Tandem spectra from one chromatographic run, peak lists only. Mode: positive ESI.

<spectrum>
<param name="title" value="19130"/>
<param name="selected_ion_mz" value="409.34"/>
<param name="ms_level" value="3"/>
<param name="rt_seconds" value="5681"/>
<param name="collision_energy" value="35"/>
<masses>353.41 251.07 379.19 125.97 371.82 170.44 104.28 284.97 181.36</masses>
<heights>100 11 5 4 4 3 3 2 2</heights>
</spectrum>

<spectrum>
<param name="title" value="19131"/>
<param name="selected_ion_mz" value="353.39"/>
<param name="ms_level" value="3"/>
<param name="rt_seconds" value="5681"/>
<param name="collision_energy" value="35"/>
<masses>335.02</masses>
<heights>100</heights>
</spectrum>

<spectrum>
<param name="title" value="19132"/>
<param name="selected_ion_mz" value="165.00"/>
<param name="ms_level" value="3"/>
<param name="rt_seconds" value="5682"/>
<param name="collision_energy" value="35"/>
<masses>146.90 128.90 98.81 110.92</masses>
<heights>100 26 5 2</heights>
</spectrum>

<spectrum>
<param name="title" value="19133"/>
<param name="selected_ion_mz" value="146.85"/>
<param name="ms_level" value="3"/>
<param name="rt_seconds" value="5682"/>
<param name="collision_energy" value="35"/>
<masses>68.94 128.98 103.01 90.67 60.93 82.86 111.02 101.14</masses>
<heights>100 37 6 5 5 4 4 2</heights>
</spectrum>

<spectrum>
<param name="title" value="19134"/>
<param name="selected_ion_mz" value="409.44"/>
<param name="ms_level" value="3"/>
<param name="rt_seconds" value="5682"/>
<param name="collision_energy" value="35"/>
<masses>353.39 354.59 253.10 172.95</masses>
<heights>100 14 7 2</heights>
</spectrum>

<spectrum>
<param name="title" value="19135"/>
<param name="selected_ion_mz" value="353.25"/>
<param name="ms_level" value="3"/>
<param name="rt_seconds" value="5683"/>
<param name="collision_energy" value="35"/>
<masses>235.19 335.52 195.11 110.72</masses>
<heights>100 31 7 7</heights>
</spectrum>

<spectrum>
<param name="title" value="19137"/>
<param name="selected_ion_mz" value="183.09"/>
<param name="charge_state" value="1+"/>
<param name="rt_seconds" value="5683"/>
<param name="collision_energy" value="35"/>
<masses>165.00 146.83 128.95</masses>
<heights>100 57 9</heights>
</spectrum>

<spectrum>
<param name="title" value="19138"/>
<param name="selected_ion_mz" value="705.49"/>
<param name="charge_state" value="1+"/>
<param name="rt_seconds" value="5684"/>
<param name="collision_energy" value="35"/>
<masses>353.31 409.34 687.59 688.65 354.36 605.54 410.43 547.35 548.50 606.68 375.24 581.84 314.56 448.57 490.31 659.90</masses>
<heights>100 97 45 32 31 23 21 20 12 12 12 6 6 4 3 2</heights>
</spectrum>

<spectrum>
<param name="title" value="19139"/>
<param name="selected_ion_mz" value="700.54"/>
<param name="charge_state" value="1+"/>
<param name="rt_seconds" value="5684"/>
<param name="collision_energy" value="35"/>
<masses>664.32 601.45 445.31 615.83 440.07 545.61 642.06 614.30 350.49 593.81 619.52 390.46 247.14 683.37 680.88 371.20 487.53 331.33</masses>
<heights>100 89 62 46 35 33 30 29 26 25 24 22 19 18 16 14 14 8</heights>
</spectrum>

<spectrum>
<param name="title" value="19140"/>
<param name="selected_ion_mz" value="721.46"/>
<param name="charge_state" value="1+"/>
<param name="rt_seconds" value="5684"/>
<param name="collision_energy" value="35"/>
<masses>703.17 621.42 369.41 581.53 425.30 377.10 721.77 609.56 607.70 391.51 548.62 678.70 409.50 591.44 579.17 679.31 375.91 389.36 663.67 463.67 608.81 399.48</masses>
<heights>100 73 71 64 60 50 49 46 43 42 42 39 38 37 34 33 30 28 28 22 22 22</heights>
</spectrum>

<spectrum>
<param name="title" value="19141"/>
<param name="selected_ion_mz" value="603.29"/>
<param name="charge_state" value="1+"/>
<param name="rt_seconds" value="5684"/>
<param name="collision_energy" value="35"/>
<masses>269.16 361.25 585.62 441.46 247.43 565.35 325.33 199.21 584.46 171.34 449.40 187.29 317.19</masses>
<heights>100 67 46 42 38 27 24 22 19 7 7 6 6</heights>
</spectrum>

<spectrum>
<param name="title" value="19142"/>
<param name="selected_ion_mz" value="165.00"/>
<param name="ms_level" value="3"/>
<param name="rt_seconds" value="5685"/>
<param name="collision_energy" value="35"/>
<masses>146.94 128.80</masses>
<heights>100 8</heights>
</spectrum>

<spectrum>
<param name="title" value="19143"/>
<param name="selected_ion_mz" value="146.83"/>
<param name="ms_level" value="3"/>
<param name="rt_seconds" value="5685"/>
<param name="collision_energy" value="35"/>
<masses>68.89 83.35 80.66 110.94 128.60 86.88</masses>
<heights>100 34 12 10 9 5</heights>
</spectrum>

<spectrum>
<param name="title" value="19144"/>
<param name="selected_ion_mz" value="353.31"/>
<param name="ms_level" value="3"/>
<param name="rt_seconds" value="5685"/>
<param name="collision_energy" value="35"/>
<masses>235.22 335.49</masses>
<heights>100 81</heights>
</spectrum>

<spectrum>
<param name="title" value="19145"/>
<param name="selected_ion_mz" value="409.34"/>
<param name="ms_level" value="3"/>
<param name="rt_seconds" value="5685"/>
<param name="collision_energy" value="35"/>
<masses>353.22 351.51 354.15 336.50</masses>
<heights>100 10 4 3</heights>
</spectrum>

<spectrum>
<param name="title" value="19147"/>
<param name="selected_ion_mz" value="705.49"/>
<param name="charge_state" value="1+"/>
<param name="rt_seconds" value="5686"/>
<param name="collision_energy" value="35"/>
<masses>409.40 353.29 687.70 410.44 547.50 605.70 548.58 375.31 688.63 354.43 606.59 581.45 533.89 301.09 392.45</masses>
<heights>100 75 29 24 20 16 15 14 12 10 5 4 4 3 2</heights>
</spectrum>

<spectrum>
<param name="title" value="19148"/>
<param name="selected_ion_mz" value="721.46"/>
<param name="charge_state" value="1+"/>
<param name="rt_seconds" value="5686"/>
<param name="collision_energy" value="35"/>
<masses>703.42 621.50 495.57 375.36 644.21 354.35 620.61 674.44 591.37 721.62 665.69 409.47 622.11 685.35 702.41 609.68 563.39 671.34 257.39 335.28 353.26 608.67</masses>
<heights>100 58 47 42 41 39 39 33 28 23 22 20 17 17 13 11 11 9 9 8 7 6</heights>
</spectrum>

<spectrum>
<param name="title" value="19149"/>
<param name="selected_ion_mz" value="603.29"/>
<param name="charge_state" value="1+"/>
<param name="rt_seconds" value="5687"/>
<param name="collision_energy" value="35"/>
<masses>269.29 361.47 585.26 287.34 449.34 335.21 567.36 584.04 298.92 343.25 441.14 316.95 242.89 511.50 528.70 467.15 341.11 245.13 175.25 273.18 208.00 187.40</masses>
<heights>100 80 47 45 17 16 15 14 14 12 11 10 8 6 6 6 6 6 6 5 5 5</heights>
</spectrum>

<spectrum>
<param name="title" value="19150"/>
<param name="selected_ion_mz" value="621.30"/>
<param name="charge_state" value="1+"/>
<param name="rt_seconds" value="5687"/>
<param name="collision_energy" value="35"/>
<masses>603.48 254.91 389.28 580.28 577.57 327.45 361.32 585.42 265.33 453.61 370.78 269.36 593.08 285.81</masses>
<heights>100 60 23 21 18 15 14 12 10 9 8 8 5 4</heights>
</spectrum>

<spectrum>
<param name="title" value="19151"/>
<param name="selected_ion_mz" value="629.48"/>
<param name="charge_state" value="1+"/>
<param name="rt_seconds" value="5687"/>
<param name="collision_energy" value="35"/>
<masses>612.51 611.56 516.40 594.11 515.41 383.13 383.99 556.65 520.64 616.50 501.64 280.24 594.73 595.45 514.54 317.43 475.60 532.52 440.23 537.46 329.56 403.36</masses>
<heights>100 52 11 11 8 7 7 7 7 6 6 5 4 4 4 4 4 4 4 4 4 4</heights>
</spectrum>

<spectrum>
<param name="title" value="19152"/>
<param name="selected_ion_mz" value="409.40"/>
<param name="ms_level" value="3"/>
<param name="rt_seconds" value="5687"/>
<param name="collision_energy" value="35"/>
<masses>353.24 354.28 250.93 328.05</masses>
<heights>100 13 7 4</heights>
</spectrum>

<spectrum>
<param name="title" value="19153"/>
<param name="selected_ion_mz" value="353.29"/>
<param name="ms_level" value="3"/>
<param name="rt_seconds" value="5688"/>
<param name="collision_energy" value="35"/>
<masses>237.69 335.39 153.02 262.54 249.29</masses>
<heights>100 70 64 27 20</heights>
</spectrum>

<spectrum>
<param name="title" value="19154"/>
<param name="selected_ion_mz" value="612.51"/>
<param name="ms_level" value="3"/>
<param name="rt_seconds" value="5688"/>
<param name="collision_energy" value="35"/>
<masses>594.75 556.57 555.81 439.87 486.29 520.59 386.47 423.43 385.47 538.60 417.56 375.77 510.46 498.27 349.42 492.53 422.30 468.63 269.47 460.69 482.06 383.66</masses>
<heights>100 91 84 68 54 50 48 37 35 30 26 24 23 22 20 19 19 18 15 14 8 7</heights>
</spectrum>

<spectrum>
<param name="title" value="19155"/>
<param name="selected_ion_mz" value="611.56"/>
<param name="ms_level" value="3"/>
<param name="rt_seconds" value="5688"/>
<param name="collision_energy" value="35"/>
<masses>555.61 537.52 385.66 381.59 519.24 593.57 594.54 293.44 437.29 425.33 195.17 552.76 457.44 421.21 359.49 575.89 449.27 439.32 556.75 565.47 383.04 443.63</masses>
<heights>100 74 51 31 27 27 27 24 21 20 20 17 16 15 15 15 14 14 14 12 11 10</heights>
</spectrum>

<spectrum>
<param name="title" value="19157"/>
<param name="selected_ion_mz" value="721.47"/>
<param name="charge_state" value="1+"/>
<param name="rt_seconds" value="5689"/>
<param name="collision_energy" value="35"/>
<masses>591.77 577.65 689.59 621.90 567.55 703.59 615.39 368.26 379.40 409.49 423.50 593.61 353.38 622.62 704.70 581.76 355.61 632.65 658.61</masses>
<heights>100 73 45 38 31 31 26 24 24 23 21 20 18 15 15 14 12 6 6</heights>
</spectrum>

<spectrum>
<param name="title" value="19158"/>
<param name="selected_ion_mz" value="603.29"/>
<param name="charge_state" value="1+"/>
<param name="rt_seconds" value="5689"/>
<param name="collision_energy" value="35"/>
<masses>361.16 239.28 269.29 584.67 585.49 241.28 586.17 529.37 261.29 404.43 417.88 391.61 531.35 317.52 554.39</masses>
<heights>100 70 69 55 53 32 31 30 21 19 16 13 13 9 6</heights>
</spectrum>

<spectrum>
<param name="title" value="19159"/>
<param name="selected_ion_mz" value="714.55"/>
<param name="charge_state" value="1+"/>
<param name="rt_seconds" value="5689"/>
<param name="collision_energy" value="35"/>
<masses>629.57 217.11 652.92 529.32 435.50 279.21 521.53 511.31 683.85 413.67 515.39 556.21 661.75 547.15 573.52 611.31 616.22 374.45 697.45 373.67</masses>
<heights>100 35 33 28 25 23 22 20 19 18 18 17 17 17 16 14 9 8 7 4</heights>
</spectrum>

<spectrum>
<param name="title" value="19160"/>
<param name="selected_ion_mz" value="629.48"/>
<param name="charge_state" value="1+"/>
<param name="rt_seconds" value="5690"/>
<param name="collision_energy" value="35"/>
<masses>612.54 611.46 594.21 516.55 556.49 515.61 513.38 555.69 383.35 369.28 595.12 451.11 530.43 520.71 229.16 483.61 351.25 187.08 502.48 503.26 226.95 375.35</masses>
<heights>100 84 15 13 10 8 8 7 7 6 6 5 4 4 4 4 3 3 3 3 3 3</heights>
</spectrum>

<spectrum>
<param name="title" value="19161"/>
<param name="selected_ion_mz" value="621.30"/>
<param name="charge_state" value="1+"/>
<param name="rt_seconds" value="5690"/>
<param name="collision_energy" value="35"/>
<masses>603.35 361.42 585.63 580.30 269.20 491.22 553.61 364.35 251.33 429.49 522.29 353.15 447.68 416.34 438.52 440.48 601.23 512.69 341.35 593.02 259.46 366.44</masses>
<heights>100 56 23 16 15 13 13 11 9 9 8 7 7 6 6 5 5 5 4 4 4 4</heights>
</spectrum>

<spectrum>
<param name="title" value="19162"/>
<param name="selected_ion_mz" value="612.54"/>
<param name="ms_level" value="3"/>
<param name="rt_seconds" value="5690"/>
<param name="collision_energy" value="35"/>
<masses>594.45 538.38 571.38 381.50 556.54 280.27 520.47 555.81 341.41 396.51 440.13 283.59 502.35 386.87 458.61 226.41 550.29 439.51 436.26 237.46 432.52 443.38</masses>
<heights>100 64 51 46 46 23 23 18 16 16 16 16 15 15 12 11 10 9 8 6 5 5</heights>
</spectrum>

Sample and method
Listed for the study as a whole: food metagenome, blank sample
MS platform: LTQ-FT (Thermo Fisher Scientific)
Sample: organism: food metagenome; food: Pork hum
Project: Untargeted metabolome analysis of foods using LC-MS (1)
